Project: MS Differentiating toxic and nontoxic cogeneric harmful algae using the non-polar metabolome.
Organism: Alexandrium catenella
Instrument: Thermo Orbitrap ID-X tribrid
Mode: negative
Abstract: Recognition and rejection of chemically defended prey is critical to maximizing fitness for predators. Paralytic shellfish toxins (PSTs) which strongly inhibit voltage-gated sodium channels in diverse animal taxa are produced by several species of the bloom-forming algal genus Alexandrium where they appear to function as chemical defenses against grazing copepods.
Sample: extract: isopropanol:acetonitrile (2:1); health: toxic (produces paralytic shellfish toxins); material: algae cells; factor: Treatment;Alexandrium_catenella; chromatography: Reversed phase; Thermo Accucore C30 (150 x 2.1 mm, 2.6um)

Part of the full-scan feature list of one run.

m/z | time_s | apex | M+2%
209.004 | 335 | 8.2e4 | -
405.071 | 335 | 9.0e4 | -
291.008 | 336 | 1.7e5 | -
316.948 | 336 | 8.6e4 | -
823.610 | 336 | 8.0e4 | -
691.500 | 336 | 3.9e5 | -
789.565 | 336 | 2.4e5 | -
797.579 | 336 | 1.6e5 | -
696.471 | 336 | 1.5e5 | -
645.495 | 336 | 1.3e5 | -
505.011 | 336 | 1.0e5 | -
497.025 | 336 | 8.6e4 | -
254.987 | 336 | 8.1e4 | -
628.484 | 337 | 4.4e5 | -
787.594 | 337 | 3.9e5 | 14
1153.942 | 337 | 1.6e5 | -
677.572 | 337 | 8.4e4 | -
337.029 | 337 | 1.2e5 | -
341.145 | 337 | 9.3e4 | -
326.988 | 337 | 8.9e4 | -
244.986 | 337 | 8.9e4 | -
415.021 | 337 | 8.3e4 | -
403.001 | 337 | 7.8e4 | -
515.052 | 337 | 7.8e4 | -
1179.958 | 338 | 2.7e5 | 53
640.480 | 338 | 1.7e5 | -
1045.680 | 338 | 1.3e5 | -
899.533 | 338 | 1.2e5 | -
1156.652 | 338 | 9.0e4 | -
194.989 | 338 | 8.6e4 | -
320.998 | 338 | 8.4e4 | -
408.991 | 338 | 8.0e4 | -
593.487 | 338 | 2.7e5 | -
1088.664 | 338 | 2.0e5 | -
397.889 | 338 | 1.4e5 | -
805.620 | 339 | 3.0e5 | -
1011.571 | 339 | 1.6e5 | -
180.973 | 339 | 9.9e4 | -
284.997 | 339 | 8.1e4 | -
1231.973 | 340 | 3.7e5 | 35
